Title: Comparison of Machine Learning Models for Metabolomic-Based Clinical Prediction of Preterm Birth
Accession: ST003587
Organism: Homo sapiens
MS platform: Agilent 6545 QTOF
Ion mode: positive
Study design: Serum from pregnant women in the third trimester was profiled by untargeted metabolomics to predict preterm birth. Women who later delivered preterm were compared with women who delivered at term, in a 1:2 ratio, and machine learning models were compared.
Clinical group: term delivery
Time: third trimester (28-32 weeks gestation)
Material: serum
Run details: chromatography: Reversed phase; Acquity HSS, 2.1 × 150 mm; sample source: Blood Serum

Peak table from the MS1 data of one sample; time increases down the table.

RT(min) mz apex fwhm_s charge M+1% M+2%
9.51 307.165 6.3e2 4 - - -
9.52 249.182 1.7e3 6 - - -
9.52 502.291 1.1e3 4 1 28 -
9.52 359.218 1.1e3 6 - - -
9.52 311.197 8.1e2 5 - - -
9.52 641.923 5.7e2 12 - - -
9.52 317.171 2.7e3 4 1 16 -
9.52 346.132 2.3e3 4 1 15 53
9.52 332.137 9.7e2 3 - - -
9.52 239.127 8.7e2 4 - - -
9.52 472.311 7.5e2 14 2 63 -
9.53 368.114 3.0e3 3 1 16 63
9.54 279.156 3.0e3 9 - - -
9.54 627.297 9.3e2 4 1 33 -
9.54 604.290 8.0e2 5 - - -
9.54 287.129 7.0e2 5 - - -
9.54 287.632 6.6e2 4 - - -
9.54 644.903 9.2e2 11 2 45 -
9.54 481.325 7.6e2 14 - - -
9.54 610.307 7.5e2 4 1 44 -
9.54 233.151 7.2e2 4 - - -
9.55 539.312 1.1e3 4 2 39 -
9.55 283.187 7.3e2 13 - - -
9.55 288.632 1.2e3 5 2 43 -
9.55 260.639 6.0e2 6 - - -
9.55 289.631 5.9e2 4 - - -
9.56 616.460 8.3e2 11 1 33 -
9.56 482.322 1.8e3 4 - - -
9.56 70.991 1.1e3 76 - - -
9.56 504.304 1.0e3 4 - - -
9.57 566.320 3.9e3 4 1 27 -
9.58 357.277 1.8e3 4 1 27 -
9.58 458.811 1.5e3 12 - - -
9.58 568.337 1.1e3 4 1 39 -
9.58 200.201 9.1e2 5 - - -
9.58 450.297 8.2e2 12 - - -
9.59 461.790 3.2e3 11 - - -
9.59 291.646 2.5e3 4 2 30 -
9.59 622.388 2.1e3 12 2 62 -
9.59 462.292 8.8e2 12 - - -
9.59 373.197 8.7e2 4 - - -
9.60 619.910 7.2e2 10 2 74 -
9.61 168.578 1.6e3 3 2 18 -
9.61 347.160 1.1e3 4 - - -
9.61 899.588 7.5e2 16 - - -
9.62 459.312 9.4e2 11 - - -
9.62 189.091 8.0e2 4 - - -
9.62 347.181 1.2e3 4 - - -
9.62 341.126 6.3e2 5 - - -
9.63 257.174 6.9e2 5 - - -
9.64 481.276 2.1e3 3 1 24 -
9.64 440.279 8.5e2 7 - - -
9.64 601.378 6.5e2 13 - - -
9.64 335.218 9.8e2 4 - - -
9.64 597.897 9.5e2 10 - - -
9.64 547.284 9.1e2 4 - - -
9.64 485.309 9.0e2 6 - - -
9.64 428.284 7.9e2 11 2 51 -
9.64 285.102 5.9e2 4 - - -
9.65 313.096 1.1e3 4 - - -
9.65 367.208 1.1e3 3 - - -
9.65 311.125 7.8e2 4 - - -
9.65 437.299 6.7e2 10 2 51 -
9.65 623.391 6.5e2 11 - - -
9.65 258.623 3.1e3 3 2 35 -
9.65 527.305 1.6e3 4 - - -
9.65 548.275 1.2e3 3 - - -
9.65 448.288 1.0e3 3 1 30 -
9.65 282.623 9.2e2 2 - - -
9.65 339.249 9.0e2 3 - - -
9.65 475.226 6.9e2 2 - - -
9.65 522.254 5.7e2 3 - - -
9.66 476.320 7.8e2 3 - - -
9.66 431.262 5.8e2 3 - - -
9.66 578.863 1.9e3 15 - - -
9.66 436.798 1.5e3 8 1 22 -
9.66 598.398 7.1e2 8 - - -
9.67 600.375 2.7e3 10 2 62 -
9.67 524.273 2.3e3 3 - - -
9.67 270.623 1.5e3 2 - - -
9.67 575.884 1.1e3 15 2 68 -
9.67 423.197 1.0e3 3 - - -
9.67 271.136 8.7e2 6 - - -
9.67 572.434 7.8e2 10 - - -
9.67 500.637 5.7e2 9 3 73 -
9.68 578.362 3.3e3 14 1 23 -
9.68 140.068 2.2e3 2 - - -
9.68 293.151 2.1e3 2 1 22 -
9.68 548.377 9.7e2 4 - - -
9.68 334.198 8.1e2 3 - - -
9.69 627.297 2.6e3 7 - - -
9.70 303.646 1.0e3 4 2 36 -
9.70 621.279 9.7e2 8 - - -
9.70 611.310 1.1e3 6 - - -
9.70 271.657 8.1e2 6 2 56 -
9.70 844.473 6.6e2 4 2 106 -
9.71 288.633 3.8e3 6 2 40 -
9.71 855.563 2.0e3 10 1 36 -
9.71 287.129 1.9e3 6 1 27 -
9.71 558.292 1.4e3 5 - - -
9.71 807.964 7.6e2 3 2 71 -
9.71 835.978 6.4e2 4 2 88 -
9.71 841.464 6.4e2 4 2 105 -
9.71 798.977 3.6e3 3 2 79 -
9.71 548.298 2.3e3 4 2 63 -
9.71 287.632 1.8e3 6 2 29 -
9.71 563.311 1.0e3 6 - - -
9.71 619.255 9.0e2 7 - - -
9.71 832.969 6.5e2 4 2 89 -
9.72 255.193 3.6e3 7 1 14 -
9.72 289.631 1.8e3 6 2 33 -
9.72 550.302 1.3e3 4 2 57 -
9.72 651.426 1.1e3 4 - - -
9.72 281.643 7.7e2 5 - - -
9.72 483.246 6.5e2 6 - - -
9.72 557.785 6.5e2 4 - - -
9.72 604.290 1.9e3 7 1 31 -
9.72 607.400 1.7e3 4 1 31 -
9.72 546.794 1.4e3 4 2 109 -
9.72 564.305 7.0e2 6 - - -
9.72 558.793 6.1e2 5 1 56 -
9.73 813.986 2.4e3 4 2 85 -
9.73 560.296 8.7e2 5 2 57 -
9.73 825.985 7.7e2 5 2 82 -
9.74 551.311 4.2e3 4 2 62 -
9.74 810.977 1.3e3 3 2 85 -
9.74 300.632 7.8e2 5 - - -
9.75 811.537 3.2e3 9 1 36 -
9.75 559.294 9.3e2 5 - - -
9.75 634.307 8.7e2 4 - - -
9.75 563.813 7.0e2 5 - - -
9.75 563.374 2.5e3 4 1 30 -
9.76 519.348 3.6e3 4 - - -
9.76 972.576 1.9e3 3 1 52 -
9.76 628.297 9.3e2 7 - - -
9.77 470.366 1.0e3 4 - - -
9.77 514.393 7.6e2 4 - - -
9.77 651.296 5.8e2 4 - - -
9.77 426.340 8.6e2 3 - - -
9.78 417.764 1.8e3 10 2 35 -
9.78 695.438 9.6e2 18 - - -
9.79 140.068 1.9e3 4 - - -
9.79 219.195 1.8e3 4 - - -
9.79 236.221 8.2e2 4 - - -
9.79 497.270 7.1e2 12 - - -
9.79 485.962 6.1e2 10 - - -
9.80 264.252 8.4e2 3 - - -
9.80 528.408 6.5e2 10 - - -
9.80 414.785 1.2e3 10 - - -
9.81 553.871 1.4e3 13 2 59 -
9.81 327.212 1.1e3 3 - - -
9.81 363.176 1.0e3 5 - - -
9.81 325.176 7.0e2 5 - - -
9.82 454.290 1.5e3 4 1 31 -
9.82 149.023 1.2e3 4 - - -
9.82 347.161 1.2e3 5 - - -
9.82 471.621 6.2e2 13 3 54 -
9.83 453.280 6.9e2 5 - - -
9.83 314.340 6.2e2 9 - - -
9.84 767.511 4.2e3 11 1 33 8
9.84 534.838 3.5e3 12 - - -
9.84 441.742 6.9e2 3 2 45 -
9.85 437.192 3.2e3 4 1 23 -
9.85 202.590 2.5e3 4 2 20 -
9.85 347.181 2.0e3 5 1 22 -
9.85 307.187 1.0e3 3 - - -
9.85 415.169 6.7e2 4 - - -
9.85 762.554 6.0e2 13 1 43 -
9.85 531.858 2.0e3 12 2 60 -
9.85 372.345 1.5e3 6 - - -
9.85 223.103 9.0e2 4 - - -
9.85 695.936 7.3e2 12 2 43 -
9.85 295.189 6.3e2 5 - - -
9.86 311.197 2.2e3 4 1 23 -
9.86 391.163 2.2e3 3 1 17 -
9.86 179.588 8.1e2 4 - - -
9.86 564.345 6.1e2 8 - - -
9.86 125.986 1.9e3 20 - - -
9.86 673.422 1.5e3 12 - - -
9.86 295.166 7.4e2 4 - - -
9.86 263.197 7.4e2 16 - - -
9.87 471.287 8.8e2 11 - - -
9.87 523.848 7.2e2 12 - - -
9.87 379.207 2.7e3 3 1 17 -
9.87 395.751 1.7e3 10 2 27 -
9.87 315.230 6.5e2 4 - - -
9.89 456.611 1.0e3 9 3 57 -
9.89 515.312 6.0e2 3 - - -
9.90 271.187 2.0e3 4 - - -
9.90 397.233 9.8e2 4 1 31 -
9.91 509.845 2.1e3 14 2 60 -
9.91 381.223 1.5e3 8 - - -
9.91 297.145 7.2e2 5 - - -
9.91 580.290 6.4e2 4 - - -
9.92 441.936 5.9e2 11 - - -
9.93 512.825 3.8e3 13 2 32 -
9.93 373.236 1.2e3 11 2 40 -
9.93 501.332 1.1e3 12 - - -
9.93 673.924 1.1e3 12 - - -
9.94 549.335 5.8e2 10 3 102 -
